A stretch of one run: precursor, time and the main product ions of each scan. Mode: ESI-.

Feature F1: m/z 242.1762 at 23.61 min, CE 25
          mz    rel. int.
      78.957         0.15
     146.960         0.35
     174.955         1.00
     242.175         0.83

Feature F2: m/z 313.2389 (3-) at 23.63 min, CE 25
          mz    rel. int.
      75.007         0.63
      97.475         0.33
      97.480         0.45
     114.935         0.50
     191.993         0.26
     193.727         0.28
     244.897         0.52
     248.973         0.28
     313.238         1.00
     397.738         0.25
     401.296         0.30
     530.872         0.26
     581.183         0.24
     761.606         0.27

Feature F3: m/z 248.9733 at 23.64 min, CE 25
          mz    rel. int.
     112.984         0.01
     248.973         1.00

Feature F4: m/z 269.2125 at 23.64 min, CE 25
          mz    rel. int.
     153.079         0.08
     269.212         1.00

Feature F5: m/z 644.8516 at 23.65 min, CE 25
          mz    rel. int.
     120.148         0.17
     174.956         0.23
     304.914         1.00
     408.133         0.19
     408.210         0.17

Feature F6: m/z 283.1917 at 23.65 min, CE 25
          mz    rel. int.
      97.478         0.71
     194.763         0.33
     218.649         0.29
     283.192         1.00

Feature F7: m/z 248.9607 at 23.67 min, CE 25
          mz    rel. int.
     112.984         1.00

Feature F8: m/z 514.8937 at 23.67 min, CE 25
          mz    rel. int.
      97.476         0.13
     105.506         0.14
     174.955         1.00
     194.566         0.13
     227.497         0.15
     242.944         0.59
     427.809         0.15

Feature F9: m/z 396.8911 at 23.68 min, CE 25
          mz    rel. int.
      79.594         0.73
      97.480         0.76
     109.809         0.62
     138.421         0.65
     146.922         0.94
     192.927         1.00
     241.053         0.62

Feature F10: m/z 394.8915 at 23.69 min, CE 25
          mz    rel. int.
      75.182         0.26
      97.480         0.50
     112.009         0.31
     145.788         0.32
     146.938         0.69
     168.503         0.28
     190.928         1.00

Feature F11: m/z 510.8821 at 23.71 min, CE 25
          mz    rel. int.
      87.992         0.46
     102.955         1.00
     238.932         0.72
     410.089         0.46
     438.969         0.42
     480.368         0.45

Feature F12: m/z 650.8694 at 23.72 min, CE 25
          mz    rel. int.
     168.895         0.24
     174.956         1.00
     183.913         0.28
     242.944         0.83
     278.908         0.24
     310.932         0.44
     459.339         0.28
     582.235         0.23

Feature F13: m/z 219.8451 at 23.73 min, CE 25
          mz    rel. int.
      97.474         0.19
      97.480         0.16
     219.846         1.00

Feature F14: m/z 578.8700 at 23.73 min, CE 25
          mz    rel. int.
     224.807         0.93
     236.864         0.88
     464.282         1.00

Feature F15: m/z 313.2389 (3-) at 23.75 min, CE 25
          mz    rel. int.
      75.007         0.77
      97.479         0.53
     114.935         0.63
     152.594         0.32
     241.031         0.30
     244.897         0.67
     248.973         0.51
     282.746         0.29
     313.239         0.84
     578.597         1.00

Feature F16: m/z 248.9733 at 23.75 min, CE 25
          mz    rel. int.
     112.984         0.01
     248.973         1.00

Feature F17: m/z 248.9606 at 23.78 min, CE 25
          mz    rel. int.
     112.984         1.00

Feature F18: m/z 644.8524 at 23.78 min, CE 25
          mz    rel. int.
     194.931         0.22
     213.135         0.24
     249.263         0.22
     304.914         1.00
     389.957         0.26
     589.134         0.26

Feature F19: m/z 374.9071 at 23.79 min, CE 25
          mz    rel. int.
     102.955         1.00
     126.039         0.30
     135.067         0.29
     172.029         0.30
     260.922         0.35
     337.729         0.33
     344.371         0.34

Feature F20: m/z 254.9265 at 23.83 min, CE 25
          mz    rel. int.
      78.026         0.08
      78.957         0.22
      78.961         0.10
     143.054         0.10
     143.065         0.09
     186.940         1.00

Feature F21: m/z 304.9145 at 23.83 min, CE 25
          mz    rel. int.
      92.501         0.07
      97.401         0.06
      97.477         0.14
     146.960         0.16
     174.955         1.00
     268.127         0.08

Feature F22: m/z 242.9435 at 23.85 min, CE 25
          mz    rel. int.
     115.908         0.03
     146.960         0.32
     174.955         1.00
     225.150         0.04

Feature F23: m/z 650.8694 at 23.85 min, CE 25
          mz    rel. int.
      88.120         0.22
     119.892         0.21
     174.956         0.82
     241.815         0.19
     242.942         1.00
     310.932         0.37
     351.162         0.19
     609.944         0.22

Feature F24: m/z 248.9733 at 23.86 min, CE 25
          mz    rel. int.
     112.984         0.01
     248.973         1.00

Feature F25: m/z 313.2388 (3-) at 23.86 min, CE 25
          mz    rel. int.
      75.007         0.79
      97.478         0.50
     114.934         0.32
     150.353         0.27
     157.618         0.27
     160.710         0.29
     244.898         0.44
     248.973         0.59
     313.239         1.00
     329.581         0.31
     376.418         0.37
     601.803         0.34
     697.995         0.33

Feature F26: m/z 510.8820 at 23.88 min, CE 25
          mz    rel. int.
      97.478         1.00
     102.955         0.70
     113.519         0.33
     261.676         0.33
     434.645         0.39

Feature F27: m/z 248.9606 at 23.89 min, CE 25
          mz    rel. int.
     112.984         1.00

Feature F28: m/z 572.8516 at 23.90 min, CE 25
          mz    rel. int.
      95.103         0.85
     118.670         0.88
     125.568         0.94
     148.773         0.92
     378.651         1.00
     543.905         0.87

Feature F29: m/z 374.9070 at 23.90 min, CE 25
          mz    rel. int.
     102.955         1.00
     112.984         0.21
     238.880         0.35
     307.343         0.23

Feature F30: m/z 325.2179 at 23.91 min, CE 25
          mz    rel. int.
     104.495         0.20
     263.785         0.23
     279.854         0.26
     306.562         0.20
     325.217         1.00

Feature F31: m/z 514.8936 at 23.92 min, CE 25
          mz    rel. int.
      97.480         0.18
     101.558         0.08
     174.955         1.00
     177.288         0.08
     209.352         0.08
     242.922         0.10
     242.943         0.55

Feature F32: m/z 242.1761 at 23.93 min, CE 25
          mz    rel. int.
     146.961         0.27
     174.955         1.00
     181.158         0.12
     234.991         0.09
     242.176         0.73

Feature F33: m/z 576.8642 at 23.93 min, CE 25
          mz    rel. int.
      97.477         0.30
     174.956         0.39
     304.914         1.00
     331.773         0.21

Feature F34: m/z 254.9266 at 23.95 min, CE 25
          mz    rel. int.
      78.957         0.22
      88.975         0.10
     186.940         1.00

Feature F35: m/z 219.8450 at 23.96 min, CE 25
          mz    rel. int.
      96.097         0.08
     219.845         1.00

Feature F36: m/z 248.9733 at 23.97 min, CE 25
          mz    rel. int.
     112.984         0.01
     248.973         1.00

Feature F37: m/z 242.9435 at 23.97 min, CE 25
          mz    rel. int.
     146.960         0.30
     174.955         1.00
     225.150         0.07

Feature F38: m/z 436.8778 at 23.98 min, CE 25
          mz    rel. int.
      84.419         0.31
      88.215         0.35
      90.814         0.37
      97.478         0.53
     100.680         0.41
     103.677         0.32
     121.240         0.35
     164.926         1.00
     203.518         0.39
     232.914         0.49
     253.011         0.31
     303.390         0.32

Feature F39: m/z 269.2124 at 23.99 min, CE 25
          mz    rel. int.
     210.104         0.09
     269.212         1.00

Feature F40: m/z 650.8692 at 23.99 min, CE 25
          mz    rel. int.
     174.956         0.93
     194.239         0.26
     242.944         1.00
     348.126         0.30
     450.883         0.30
     558.495         0.29
     585.173         0.32

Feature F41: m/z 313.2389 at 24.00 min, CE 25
          mz    rel. int.
      75.007         0.99
      87.104         0.26
     114.935         0.68
     198.843         0.32
     244.896         0.37
     248.973         0.77
     313.239         1.00

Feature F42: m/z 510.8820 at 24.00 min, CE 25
          mz    rel. int.
      77.779         0.54
      78.505         0.62
      86.821         0.54
      97.477         1.00
     102.955         0.98
     189.798         0.55
     238.439         0.59
     255.702         0.63
     267.497         0.55
     286.492         0.65

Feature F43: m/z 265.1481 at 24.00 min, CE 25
          mz    rel. int.
     182.106         0.18
     216.822         0.23
     219.845         0.20
     265.148         1.00

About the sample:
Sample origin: Homo sapiens
Instrument: Thermo Q Exactive Orbitrap
Study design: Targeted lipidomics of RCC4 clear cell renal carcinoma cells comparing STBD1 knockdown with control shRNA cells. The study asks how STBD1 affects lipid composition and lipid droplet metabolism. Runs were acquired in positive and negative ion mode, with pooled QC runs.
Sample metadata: extract: methanol-chloroform lipid extraction; strain: RCC4; genotype: STBD1 knockdown (shSTBD1); medium: DMEM with 10% fetal bovine serum; method: negative ion mode; material: renal cancer cells
Project: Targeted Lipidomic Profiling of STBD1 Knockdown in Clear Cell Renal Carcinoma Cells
